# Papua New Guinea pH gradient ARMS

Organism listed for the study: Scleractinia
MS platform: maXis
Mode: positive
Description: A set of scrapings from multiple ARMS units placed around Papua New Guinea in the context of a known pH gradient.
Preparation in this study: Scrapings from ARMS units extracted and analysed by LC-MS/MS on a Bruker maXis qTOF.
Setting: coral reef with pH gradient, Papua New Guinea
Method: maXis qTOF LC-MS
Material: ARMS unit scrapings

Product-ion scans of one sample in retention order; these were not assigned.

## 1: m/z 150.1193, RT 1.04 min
#m/z;Intensität
135.1034;999
134.0953;510
106.0662;114
120.0826;108
132.0837;101
108.0790;96
94.0679;93
91.0544;91
107.0861;90
136.1156;90
101.9592;85
95.0743;77
121.0812;75

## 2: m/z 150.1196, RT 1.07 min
#m/z;Intensität
135.1034;999
134.0940;692
120.0791;313
136.1111;152
106.0680;135
93.0656;125
119.0727;99
122.0202;83
107.0757;65
134.9419;59
114.9161;55

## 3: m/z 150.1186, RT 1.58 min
#m/z;Intensität
135.1029;999
134.0967;505
120.0840;345
105.9482;199
108.0852;159
107.0717;157
123.0624;149
136.1144;135
121.0856;122
95.0804;114
136.0981;114
147.1154;106
50.0572;88
116.9304;80

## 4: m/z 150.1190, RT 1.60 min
#m/z;Intensität
135.1024;999
134.0955;501
120.0815;305
104.0091;137
119.0749;133
121.0878;131
136.1039;129
122.0181;107
106.0650;92
122.0929;89
132.0883;83
136.0354;63

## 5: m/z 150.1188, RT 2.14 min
#m/z;Intensität
135.1038;999
134.0962;524
120.0792;421
107.0772;211
148.1093;164
99.9795;132
87.9069;122
91.0563;100
148.1407;100
136.1102;91
108.0852;81
123.1021;71
137.0261;71
134.8681;56

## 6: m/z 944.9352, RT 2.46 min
#m/z;Intensität
160.9439;999
158.9655;874
800.6535;833
941.8253;666
925.3948;520
395.4347;375

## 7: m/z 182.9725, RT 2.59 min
#m/z;Intensität
101.9499;999
116.9723;327
134.9400;323
98.9679;247
105.0001;247
142.9004;225
126.9699;218
124.0736;207
118.9319;196
122.9522;189
134.8729;167
141.0389;167
105.0694;160
170.9047;145
97.9701;138
168.9021;127
136.9331;58
137.9937;40

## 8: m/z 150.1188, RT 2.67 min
#m/z;Intensität
135.1044;999
134.0973;543
120.0813;387
118.0652;111
148.1166;111
90.9766;104
107.0697;99
136.1050;99
134.9394;90
119.0707;81
116.9283;80
122.0226;76
135.8986;59

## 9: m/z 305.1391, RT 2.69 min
#m/z;Intensität
175.0558;999
218.9015;893
202.9071;881
178.0200;854
187.8821;815
220.9032;802
198.9072;775
250.9482;775
199.8570;736
149.0093;684
179.0331;670
105.0693;657
263.9016;618
224.9167;578
207.0586;513
246.8884;500
196.1075;473
204.8594;381
280.9309;381
249.0633;342
203.1595;263
147.9689;237
194.1282;223
227.8764;171

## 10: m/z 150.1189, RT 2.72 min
#m/z;Intensität
135.1033;999
134.0975;766
120.0810;451
121.0866;152
106.0651;104
129.0684;97
132.0838;97
117.0682;93
107.0779;91
134.9398;90
148.1093;83
90.9861;78
93.0689;70
118.0630;69
136.1069;62
135.1387;34
137.1170;27

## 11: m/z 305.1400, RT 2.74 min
#m/z;Intensität
146.9346;999
169.0520;999
200.9727;911
200.0400;867
156.0482;852
199.9386;838
214.9241;808
139.0558;764
242.9299;735
126.0543;705
166.9394;676
168.0237;676
273.8873;661
193.1285;602
245.8825;544
286.1857;544
148.9656;515
156.0109;235

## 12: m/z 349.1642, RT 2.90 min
#m/z;Intensität
255.9891;999
322.9677;760
336.8953;717
173.1362;675
192.9155;605
249.0036;563
271.9179;534
282.9023;506
196.1381;478
309.2117;478
236.9004;464
178.8893;436
292.1077;366
284.9177;352
344.9832;295
189.0185;253

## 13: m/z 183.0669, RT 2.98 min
#m/z;Intensität
101.9502;999
145.0157;427
126.0463;295
117.0402;268
117.9830;230
163.1401;224
116.9700;217
143.0001;217
158.9076;217
149.1356;210
142.9739;203
99.9756;200
163.0257;200
119.0055;190
93.0708;180
140.9655;180
97.9739;176
147.0817;173
126.9675;169
98.9633;163
119.9605;156
116.9347;152
120.0542;146
156.9718;135
159.9706;135
139.9819;125
136.9399;122
163.0461;108

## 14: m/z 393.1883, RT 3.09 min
#m/z;Intensität
137.0005;999
113.0719;845
352.8715;845
222.8982;781
149.0216;743
179.8995;692
276.9421;692
224.9493;666
231.0434;653
272.8835;653
111.0747;615
142.9691;602
198.8846;563
311.0200;538
347.1896;525
269.0310;487
196.9248;474
223.9207;474
277.1376;448
216.1248;436
336.2926;422
234.9348;410
378.2283;410
314.8645;371
283.0897;307
284.1622;256
215.8820;205

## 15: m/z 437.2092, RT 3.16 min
#m/z;Intensität
321.9243;999
300.0695;953
155.0082;939
337.1072;939
129.1001;893
329.9038;863
167.1117;848
161.0675;772
145.0925;757
166.9985;757
376.0565;741
227.0977;726
359.1162;696
219.9658;666
306.8401;666
101.9513;651
245.9230;636
375.0190;605
337.0195;590
425.9563;590
168.8554;500
288.8853;484
198.8903;469
367.8772;363
197.0646;348

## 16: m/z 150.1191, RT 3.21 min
#m/z;Intensität
135.1047;999
134.0965;420
120.0788;415
94.0621;196
136.1070;157
92.0559;155
117.0724;121
107.0728;96
148.1164;92
91.0543;77
106.0670;73
135.8497;55
137.1751;36
135.1570;34
135.8938;32

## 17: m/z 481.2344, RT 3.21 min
#m/z;Intensität
157.1013;999
292.8833;983
343.9226;983
212.9356;937
427.0653;937
479.3594;874
276.9982;749
358.9761;733
256.9832;702
136.9677;687
331.2059;671
242.9357;655
229.0721;624
354.8328;624
429.8212;608
356.8376;593
320.9176;562
330.9271;515
440.8706;515
345.1565;500
132.0836;484
357.1233;484
427.8306;406
347.1967;375
108.1245;328

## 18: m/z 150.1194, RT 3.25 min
#m/z;Intensität
135.1034;999
134.0959;753
136.1076;246
121.0888;127
120.0804;120
116.0432;72
108.0727;68
105.0549;62
117.0724;58
106.0629;57
122.0972;57
90.9803;56
134.9911;50
136.9654;45
135.9286;25
134.0649;22

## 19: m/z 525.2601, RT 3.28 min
#m/z;Intensität
377.8989;999
319.1481;808
401.9068;808
451.4806;780
284.0915;711
300.2069;657
358.0001;602
239.8898;575
361.7187;534
374.3326;520
501.4467;520
248.9090;506
355.1590;493
235.9086;479
242.1855;479
462.9959;411
340.1022;397
178.8837;369
265.1018;356

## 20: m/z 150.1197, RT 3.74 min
#m/z;Intensität
135.1044;999
134.0966;523
120.0790;331
136.1065;271
107.0831;129
117.0670;107
104.9021;81
105.0856;75
121.0901;72
118.0630;66
93.0692;57
105.0570;55
137.1123;54
132.0861;51
118.9317;47
119.0728;47
134.9444;45
136.1818;36
135.9264;25
135.1664;24

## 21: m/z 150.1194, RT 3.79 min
#m/z;Intensität
135.1048;999
134.0968;412
120.0792;130
136.1091;126
116.9263;58
105.0694;49
122.0983;48
107.0719;47
109.0850;39
120.9413;38
102.8617;36
134.9431;36
95.0803;35
137.1032;35
106.0683;31
117.0576;29
135.0347;29

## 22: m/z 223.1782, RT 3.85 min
#m/z;Intensität
101.9492;999
211.1866;856
210.1825;754
141.9430;734
156.9593;713
208.2032;713
206.9811;703
154.9388;693
180.1852;683
142.9776;652
110.0910;642
153.0224;632
143.0048;611
167.1450;611
215.1894;530
136.9329;500
206.1859;489
107.0985;479
216.2008;469
128.9530;448
164.1406;438
208.1681;438
182.1863;418
206.1516;418
182.8988;326
143.0810;224

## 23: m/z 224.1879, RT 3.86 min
#m/z;Intensität
101.9486;999
124.1111;438
143.9607;438
98.9355;426
109.0287;426
161.9652;407
166.9495;407
215.1997;407
183.0926;401
180.1584;395
208.2103;370
110.0973;364
117.9743;358
152.9559;358
164.0921;358
216.2040;358
119.1162;352
143.1143;352
161.9475;352
96.9346;339
221.2070;339
182.9499;333
134.9397;327
210.9048;327
184.9473;321
133.0828;314
170.9642;314
198.9491;314

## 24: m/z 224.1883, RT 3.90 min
#m/z;Intensität
101.9500;999
154.1445;978
210.1810;968
201.1728;747
136.9888;705
199.9918;673
139.1377;662
96.0802;652
144.9294;641
180.1744;631
216.1949;610
215.2040;599
129.9924;568
162.9367;568
97.0816;557
152.9485;557
174.8950;557
208.2065;557
134.9397;547
142.9762;536
152.9903;536
119.9604;494
198.9126;494
222.2204;494
156.9467;484
165.0904;484
212.2016;484
127.9740;462

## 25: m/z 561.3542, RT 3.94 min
#m/z;Intensität
447.3910;999
448.3940;335
449.4053;294
154.9884;192
451.5069;192
440.7711;178
446.7578;178
320.0773;160
416.2651;160
402.9696;149
335.9171;137
456.3703;137
222.1317;134
467.4052;131
400.8151;128
447.4597;128
254.1552;125
321.1535;122
425.2132;122
253.0871;119
453.8272;114
502.9284;102
290.3519;99
325.8426;93
413.2052;93
365.1492;87
401.1300;70
448.9394;70

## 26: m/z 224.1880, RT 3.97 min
#m/z;Intensität
210.1835;999
215.1898;897
222.1819;720
208.2047;584
124.1176;544
140.9936;544
96.0801;509
117.0465;509
127.1199;469
201.1772;469
166.1532;462
211.1823;455
101.9508;442
105.0712;442
97.0874;435
160.1416;435
200.9554;435
209.1799;435
182.1557;415
142.9725;387
215.8905;380
152.1029;374
208.1593;374
194.1889;367
181.9659;360
219.0130;353
121.1036;347
137.9608;340

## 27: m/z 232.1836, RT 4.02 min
#m/z;Intensität
209.1939;999
223.1928;598
208.2078;262
188.9694;234
96.0796;206
172.0670;200
153.0029;195
126.1102;189
222.2021;189
210.1823;183
225.1950;181
152.9537;178
194.1949;172
220.2080;172
101.9513;169
182.9852;169
182.1564;166
141.1334;161
142.0309;161
161.1333;161
162.1377;161
180.1747;161
208.1796;158
221.1984;158
230.2009;158
125.9828;155
142.9955;155
212.1614;152

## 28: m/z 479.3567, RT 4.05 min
#m/z;Intensität
461.3750;999
443.3625;754
462.3741;276
444.3584;155
305.1692;106
99.1080;83
361.4243;83
224.2010;81
297.9464;79
232.9230;77
348.1845;77
112.0733;75
380.3993;73
463.3706;70
290.9424;69
320.1023;69
378.9257;69
181.1566;65
323.0645;63
193.0815;61
464.3819;61
146.0627;59
179.1424;58
237.2100;58
422.2350;58
425.3336;58
192.1728;56
263.1263;55

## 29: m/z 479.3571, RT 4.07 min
#m/z;Intensität
461.3718;999
443.3631;864
462.3751;356
425.3467;255
112.0732;247
463.3650;202
415.2221;194
416.3816;194
289.9484;173
256.9388;170
192.0651;157
255.1205;154
477.4056;152
373.1367;149
210.1888;146
297.8568;146
312.8831;146
418.9940;146
340.1835;141
350.2595;138
162.0439;136
250.1543;133
463.3993;133
419.2056;130
197.1148;128
293.9132;128
444.3694;125
145.0158;122

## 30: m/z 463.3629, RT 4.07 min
#m/z;Intensität
445.3836;999
238.1825;738
337.9993;681
461.4031;670
252.9350;624
272.0327;590
345.9301;567
195.0887;545
221.1065;534
284.9143;534
101.9533;500
461.4337;488
252.2076;477
433.7296;477
277.1078;443
393.1975;443
166.1329;431
271.1242;420
275.2293;420
443.3903;397
310.8622;363
405.1937;341
446.3791;341
460.4095;318
461.2554;318
260.8647;284
362.8557;216
444.4638;193

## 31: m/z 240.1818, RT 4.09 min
#m/z;Intensität
194.1894;999
208.1877;953
222.1832;424
180.1558;274
231.1884;220
166.1379;200
210.1830;187
195.1886;163
218.7954;163
209.1916;154
216.2071;151
232.7436;145
170.9235;140
230.2092;134
117.1026;129
224.1888;127
231.2310;125
165.9277;123
137.1146;121
131.1066;114
175.1083;114
187.0291;112
202.1847;110
135.1155;107
140.9111;107
173.1414;107
225.1404;107
110.0952;105

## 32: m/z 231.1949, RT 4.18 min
#m/z;Intensität
222.1868;999
133.0669;459
131.0634;434
131.0429;422
209.1860;422
223.1852;422
213.0347;397
225.2032;391
216.1804;385
153.0520;379
122.0886;372
128.1115;372
121.1124;366
208.1826;347
120.9828;341
95.0861;335
109.0849;329
190.9469;323
154.1200;316
167.1528;310
172.9320;310
217.1882;310
116.0027;304
180.1746;304
169.0674;285
207.1931;285
224.2052;285
188.9200;273

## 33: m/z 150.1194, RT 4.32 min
#m/z;Intensität
135.1045;999
134.0964;685
120.0810;305
136.1047;139
104.0499;70
107.0843;64
106.0671;58
132.0886;55
118.0702;53
93.0729;47
103.0556;43
108.9022;43
92.0486;42
121.0837;41
148.1144;41
124.0736;40
122.0976;37
138.0884;37
133.0808;35

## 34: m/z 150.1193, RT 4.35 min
#m/z;Intensität
135.1044;999
134.0975;589
120.0816;194
136.1097;158
93.0747;58
107.0594;53
122.0953;53
116.9326;51
121.0865;51
107.0739;50
105.0571;49
95.0647;47
108.0708;45
133.0875;40
132.0755;38
94.0642;35
119.0663;27
135.8313;27

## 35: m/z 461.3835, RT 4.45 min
#m/z;Intensität
389.2495;999
282.9526;873
222.1948;721
344.8798;721
133.1013;683
277.1411;683
212.0888;670
334.2886;670
267.9160;658
300.8734;658
308.1873;658
349.9283;658
372.8524;645
202.8930;620
330.9132;620
171.1831;607
223.1867;607
459.2787;582
226.1750;569
267.0762;569
289.1324;569
236.2079;557
317.0935;557
446.7830;544
459.1252;544
239.1264;531
459.3883;531
224.2009;506

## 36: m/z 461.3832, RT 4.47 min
#m/z;Intensität
123.0448;999
306.8958;944
274.9256;807
238.2131;794
445.3578;739
292.8768;725
356.3080;725
357.8198;725
459.4032;725
336.9134;698
146.1203;684
141.0482;670
252.9382;670
212.1931;657
309.8979;657
367.9762;657
382.8911;657
259.0613;643
237.2036;616
229.0964;602
235.1850;602
327.1684;602
340.9436;602
366.3250;602
262.1037;588
301.0907;588
226.2197;561
352.8304;561

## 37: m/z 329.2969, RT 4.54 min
#m/z;Intensität
252.2687;999
253.2740;182
269.2853;137
241.1186;95
244.2251;93
312.3167;92
261.1285;90
302.9516;90
114.9526;87
195.9487;87
184.2064;86
119.0164;85
231.0920;85
127.1089;82
178.8920;79
255.2764;79
226.9118;77
149.1016;74
125.0931;73
243.1253;71
266.9233;70
312.2850;70
173.0315;64
212.2309;60
215.0641;60
241.2979;60
158.9228;57
180.9341;57

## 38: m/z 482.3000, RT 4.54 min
#m/z;Intensität
216.0898;999
303.3709;910
369.8724;910
266.9331;797
149.0555;784
396.8565;784
435.8669;771
399.0921;708
403.8969;708
222.9006;683
318.8892;658
393.2670;645
194.9943;619
339.1492;619
231.9762;607
244.0665;607
425.2870;607
334.3759;582
344.3921;582
354.8147;582
315.1614;556
325.1783;544
207.1416;506
163.1071;493
269.0671;493
256.1516;481
246.9540;468
320.9253;468

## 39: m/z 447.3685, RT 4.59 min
#m/z;Intensität
238.2153;999
358.7198;438
222.1878;402
236.2022;360
212.1958;355
171.0579;337
245.1400;337
224.1975;331
393.2130;313
407.0945;313
306.8990;307
251.1591;301
269.1353;296
209.2117;272
273.8902;272
389.2019;272
232.9378;266
263.1291;260
443.9013;260
194.1307;254
329.4084;230
336.0297;230
429.3965;230
385.1528;225
331.0467;213
445.3869;213
445.2021;207
411.3781;183

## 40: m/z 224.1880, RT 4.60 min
#m/z;Intensität
210.1848;999
208.2045;649
215.1927;629
196.1662;494
222.2209;480
101.9479;450
209.2078;445
110.0996;390
45.0393;330
96.0795;320
140.9657;315
182.1570;305
140.1045;300
191.0242;300
222.1859;300
138.1257;295
95.0842;290
133.1359;290
181.1672;290
220.2110;290
127.9743;285
188.9203;280
120.9435;275
147.1181;275
194.1894;275
222.2505;270

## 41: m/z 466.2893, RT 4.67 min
#m/z;Intensität
337.2521;999
412.2840;920
227.1411;625
319.2436;540
213.1616;494
227.1763;447
241.1961;447
338.2575;421
414.2910;318
237.1691;315
158.0804;292
211.1493;263
320.2499;260
355.2627;257
277.1974;254
189.1253;251
175.1167;240
155.8940;228
201.1645;228
131.0862;213
370.2513;207
309.2553;205
197.1301;196
230.1520;196
145.1015;193
117.0682;184
306.2268;181
413.2809;181

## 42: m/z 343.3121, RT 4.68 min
#m/z;Intensität
252.2670;999
269.2939;327
253.2695;287
263.1068;194
228.0644;183
144.9242;170
284.1322;162
167.1481;151
184.2039;146
290.2874;144
325.9862;138
98.0606;133
103.0534;133
272.1050;133
326.3076;130
254.2760;125
121.1032;122
290.1179;122
252.3183;109
199.2132;104
99.0108;101
230.8893;93
155.0355;85
257.0027;82
184.9447;69
255.0474;61
298.9707;53

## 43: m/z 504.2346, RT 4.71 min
#m/z;Intensität
486.2553;999
442.3382;551
209.0761;496
241.1038;488
243.0906;433
255.0914;433
173.1358;425
202.0712;425
488.2558;401
295.1421;385
154.0529;370
394.8322;370
385.1718;362
488.3026;362
502.4586;354
305.0397;346
204.9301;338
323.2138;338
501.2148;338
452.7372;330
450.2422;322
502.3694;283
414.0541;275
424.0679;260
475.5409;244
497.2527;244
412.2904;236

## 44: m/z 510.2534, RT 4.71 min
#m/z;Intensität
337.2562;999
222.1222;823
184.0739;791
412.2782;770
462.2252;719
474.2694;719
282.0822;676
311.2968;614
124.0488;593
213.1620;573
319.0875;573
369.0567;562
339.2584;542
232.9284;520
298.9254;520
135.0783;510
240.0931;510
290.1477;510
375.1723;510
504.2580;510
324.1914;500
350.2215;500
508.2343;500
430.2973;489
408.2030;479
362.1729;469
463.9725;469
428.2585;458

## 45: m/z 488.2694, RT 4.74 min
#m/z;Intensität
470.3015;999
203.1509;831
463.3949;768
368.8510;694
246.9226;642
413.2899;621
178.8919;610
357.0936;578
374.8328;578
471.3207;578
179.9102;568
259.8907;568
188.8927;547
375.7939;526
276.0057;494
291.8900;494
188.9173;484
404.8652;484
452.2723;484
290.2907;473
394.2953;473
318.8852;463
390.2709;421
399.8593;421
405.1616;421
287.1863;410
471.2853;410
350.8147;389

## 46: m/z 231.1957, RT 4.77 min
#m/z;Intensität
210.1822;999
224.1979;971
150.1411;723
208.1884;647
196.9389;619
222.2042;619
156.0929;600
215.0875;590
171.0633;552
202.0349;552
188.9173;533
123.1145;524
97.0640;504
213.0841;485
153.0151;466
161.9527;438
225.2331;438
105.0673;419
115.9405;419
222.1821;419
206.9240;390
107.0203;381
208.2078;381
162.8988;371
136.9144;343
170.9514;343
195.1916;314

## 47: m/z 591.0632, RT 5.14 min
#m/z;Intensität
367.0754;999
368.0770;172
342.0987;103
349.0635;85
248.0390;81
341.0936;77
247.0344;70
205.0246;64
277.0462;59
369.0729;57
431.0435;53
502.8525;51
429.0353;45
588.5327;45
131.0521;44
350.0718;43
258.9430;40
372.8831;39
394.1020;39
107.9640;38
220.0366;38
330.8697;38
265.0538;37
367.1256;37
206.0232;36
413.2133;36
373.0907;35
582.2104;35

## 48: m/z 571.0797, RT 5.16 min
#m/z;Intensität
171.0797;999
131.0506;531
249.0461;463
183.0387;386
172.0842;338
292.0962;308
202.0511;275
253.0041;275
225.0505;262
261.0507;244
157.0628;239
451.0630;239
243.0602;226
183.0820;221
414.0304;211
190.0543;198
286.1284;191
443.0763;191
254.0283;186
291.0639;180
127.0426;178
140.0314;168
201.0461;165
218.0455;165
184.0289;163
294.2683;163
392.0418;163
500.1963;163

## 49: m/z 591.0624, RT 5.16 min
#m/z;Intensität
367.0742;999
368.0787;214
429.0384;124
184.0742;96
205.0235;92
341.0913;68
251.0964;67
223.0263;63
386.1265;61
471.0480;61
171.0815;57
459.0784;57
265.0505;56
313.0452;56
365.0846;56
223.0581;55
307.1227;55
481.2925;55
179.0358;54
492.7996;51
247.0323;50
301.9514;49
465.0246;49
197.0870;48
212.0309;48
277.0392;48
342.1028;48
461.8072;48

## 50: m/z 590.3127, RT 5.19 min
#m/z;Intensität
184.0735;999
367.0755;708
109.0992;154
247.0321;144
368.0749;127
369.0876;119
349.0867;115
316.9015;113
205.0214;107
258.1042;107
346.9668;103
439.8223;103
475.2202;100
422.1851;96
185.0764;94
470.7880;92
183.1221;90
558.8043;90
576.0408;90
341.0902;86
380.7867;82
104.1105;80
220.9370;72
223.0339;70
364.2630;70
422.0583;68
573.3262;68
138.0272;64

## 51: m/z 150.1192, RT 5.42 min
#m/z;Intensität
135.1045;999
134.0973;453
120.0803;235
136.1078;150
134.9069;43
94.0670;38
116.9330;36
133.0885;33
148.1139;32
104.0560;31
117.0684;31
122.0950;29
103.0576;28
121.0922;27
107.0863;26
115.0509;26
137.1149;25
119.0730;24
118.0696;22
